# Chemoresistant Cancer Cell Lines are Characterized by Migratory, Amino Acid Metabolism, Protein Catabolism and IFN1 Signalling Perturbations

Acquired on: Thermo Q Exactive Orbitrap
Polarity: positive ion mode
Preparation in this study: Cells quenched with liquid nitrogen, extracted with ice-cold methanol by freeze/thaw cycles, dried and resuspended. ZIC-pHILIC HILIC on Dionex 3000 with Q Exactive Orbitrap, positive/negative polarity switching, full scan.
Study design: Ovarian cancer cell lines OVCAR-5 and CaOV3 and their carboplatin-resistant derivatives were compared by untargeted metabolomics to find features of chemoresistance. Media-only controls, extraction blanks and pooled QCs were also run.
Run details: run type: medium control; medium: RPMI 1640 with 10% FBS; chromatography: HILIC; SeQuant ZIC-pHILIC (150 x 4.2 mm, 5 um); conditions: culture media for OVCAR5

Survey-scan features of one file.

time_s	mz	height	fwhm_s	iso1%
301	705.2251	6.8e6	27	-
302	214.0908	3.9e6	68	-
303	355.1121	6.2e6	35	-
307	352.1324	8.8e6	46	-
308	788.6144	3.7e6	68	-
312	335.1059	2.3e7	46	21
312	160.0426	8.7e6	48	11
312	144.9630	3.9e6	8	-
313	192.1020	5.2e6	54	-
313	176.0705	3.5e6	50	-
314	178.0863	2.0e7	78	-
314	144.9867	8.7e6	33	-
315	146.9852	4.3e6	45	-
315	145.0042	3.5e6	4	-
321	121.9663	5.3e6	105	-
322	180.0656	8.1e6	32	14
322	136.0757	3.4e6	44	-
323	114.0915	3.8e7	56	-
327	118.0864	6.9e6	105	-
328	194.8858	8.1e6	134	-
328	145.9792	4.9e6	116	-
332	105.9537	1.5e7	119	-
333	236.9171	7.2e6	129	-
333	234.0770	3.3e6	145	-
336	123.0554	3.5e7	11	6
337	144.9822	6.5e8	126	4
337	103.9555	3.2e7	125	-
340	220.1180	1.9e7	48	-
341	144.9915	6.9e6	95	-
341	146.9896	3.3e6	41	-
345	233.9148	1.6e8	135	5
345	237.9111	3.1e7	134	-
345	192.8876	9.4e6	131	-
348	144.9595	4.2e6	4	-
352	281.8196	5.1e6	113	-
352	198.0875	3.4e6	66	-
354	323.8508	5.1e6	123	-
358	322.8473	6.9e7	132	-
361	324.8455	9.3e7	131	-
361	326.8437	4.2e7	132	-
361	328.8418	6.5e6	106	-
366	355.0633	7.1e6	79	24
368	145.0034	4.2e6	13	-
368	144.9636	3.5e6	9	-
385	325.8489	6.4e6	122	-
385	185.1537	4.2e6	53	-
385	220.1907	3.4e6	45	-
386	413.7783	3.9e7	100	-
386	417.7747	8.0e6	93	9
386	283.8178	5.7e6	122	-
394	411.7800	2.1e7	122	10
395	586.4854	3.3e6	53	-
396	415.7764	2.5e7	124	-
402	414.7812	3.5e6	98	-
409	591.6440	4.9e6	50	-
413	504.7095	1.3e7	74	13
416	502.7114	1.4e7	74	-
417	500.7132	6.6e6	74	-
422	593.6422	5.7e6	51	17
426	472.3763	8.0e6	11	-
426	387.2487	6.4e6	20	30
428	701.4929	1.2e7	6	47
428	496.3400	1.0e7	13	26
428	475.3257	9.1e6	9	31
428	244.2013	6.7e6	5	-
428	453.3436	5.2e8	10	26
428	679.5108	2.7e8	9	41
428	470.3702	1.6e8	11	29
428	696.5376	5.8e7	9	45
429	227.1754	6.6e8	5	13
429	352.1325	3.3e7	5	16
429	453.8453	1.5e7	11	-
429	151.0966	9.9e6	3	-
429	168.1232	5.3e6	4	-
429	267.1452	5.2e6	5	-
429	272.2331	4.6e6	5	-
429	209.1649	4.4e6	5	-
430	355.0632	1.9e8	5	20
430	325.1216	3.4e7	4	18
430	279.0909	8.5e6	5	-
430	211.1078	3.8e6	4	-
431	194.0813	4.5e7	4	12
431	515.1698	3.0e7	4	27
431	180.0656	2.0e7	4	-
431	425.1377	1.6e7	4	18
431	174.0551	9.2e6	4	-
431	393.2609	8.0e6	4	-
431	454.1102	7.6e6	4	-
431	181.1085	7.0e6	4	-
431	599.4016	6.9e6	5	37
431	413.2884	6.5e6	5	-
431	190.0499	4.5e6	3	-
431	202.1439	3.9e6	3	-
431	105.0336	3.6e6	3	-
432	123.0554	8.5e8	5	6
432	167.0928	2.8e8	5	7
432	340.2593	1.8e8	24	42
432	174.0762	6.6e6	4	-
432	124.0525	6.1e6	4	-
432	128.0707	5.2e6	4	-
432	199.9880	4.3e6	5	-
432	168.0896	4.1e6	5	-
433	263.0959	1.7e7	8	-
434	354.1196	8.2e6	44	-
437	144.9977	3.4e6	22	-
439	130.0863	3.9e6	13	-
440	144.9915	5.7e6	25	-
443	144.9940	6.0e6	139	-
444	375.0983	7.4e6	37	19
445	144.9869	9.1e6	12	-
445	146.9853	3.5e6	12	-
447	145.9793	5.4e6	83	-
451	234.9189	8.0e6	165	-
464	361.9620	7.4e6	12	-
465	347.1403	3.7e6	9	26
465	452.8930	3.3e6	13	-
466	170.0812	6.0e8	13	9
466	152.0707	3.1e7	13	10
467	134.0601	8.5e6	13	13
467	196.0777	3.9e6	11	-
467	273.0293	1.1e7	10	10
467	363.9602	6.7e6	13	16
467	170.0963	4.0e6	12	-
467	274.0547	3.5e6	14	-
469	615.4032	7.0e6	24	37
473	196.0640	3.5e6	22	-
476	481.2116	6.9e6	17	-
478	232.1543	1.1e7	15	17
483	402.1265	3.8e6	26	23
485	144.9870	8.0e6	21	-
487	236.9171	7.1e6	146	-
499	220.0817	1.6e7	12	8
499	467.1964	3.5e6	17	25
500	234.0770	1.1e7	40	-
504	440.1488	3.8e6	15	23
505	242.0999	7.0e6	12	7
505	112.0870	4.0e6	144	-
511	220.1180	1.4e8	17	-
511	251.0775	5.1e6	14	-
512	727.2073	9.5e6	20	50
512	214.0821	3.4e6	16	-
514	222.1157	7.3e7	15	10
514	221.1215	1.3e7	17	-
517	574.2251	9.8e6	12	29
517	309.1265	2.2e7	17	17
518	353.1162	5.0e8	15	19
518	705.2251	5.0e7	13	38
518	245.0954	1.1e7	16	16
518	160.0423	7.1e6	14	-
518	597.2055	5.4e6	13	38
518	91.0547	4.0e6	15	-
519	564.2046	3.8e6	23	33
522	198.0874	8.1e7	15	9
525	301.0357	3.7e6	13	-
527	190.0710	4.0e6	40	-
527	134.1177	3.9e6	15	-
527	375.0983	1.1e7	31	22
527	214.0909	6.4e6	55	-
527	228.2686	4.3e6	60	21
531	205.0820	2.8e7	15	9
532	188.0555	6.7e6	14	-
536	290.1234	2.6e7	15	13
536	328.1388	5.6e6	19	-
536	144.9632	4.5e6	5	-
537	218.1387	1.0e7	14	11
540	146.0812	1.9e7	15	8
542	144.9822	6.2e8	181	4
542	103.9555	2.9e7	176	-
543	105.9537	1.4e7	164	-
543	192.8876	9.1e6	156	-
543	121.9663	6.1e6	79	-
544	171.0765	7.7e6	16	8
547	144.9702	4.7e6	136	-
547	144.9726	3.8e6	27	-
547	145.0011	3.4e6	25	-
550	144.0657	4.9e6	26	-
553	114.0504	5.0e6	7	-
554	373.2331	3.8e7	49	22
554	229.1547	4.0e6	15	-
557	114.0770	6.2e6	9	-
558	217.0145	3.1e7	16	7
558	115.0636	1.4e7	13	8
558	394.8797	4.8e6	12	-
559	114.0663	1.3e9	13	5
559	227.1251	1.0e8	9	8
559	305.9471	9.1e6	13	9
560	289.0467	1.3e8	11	9
560	396.8776	6.7e6	12	-
560	175.9872	4.5e6	11	-
560	486.2925	3.8e6	8	-
560	340.2376	3.5e6	10	-
561	114.0746	9.5e6	13	-
561	114.0796	7.5e6	10	-
561	114.0584	7.1e6	11	-
561	136.0482	4.6e6	14	-
564	325.1538	9.0e6	15	16
568	144.9616	3.3e6	4	-
569	294.1546	1.0e7	34	-
569	141.0659	6.3e6	28	-
573	144.9941	4.0e6	37	-
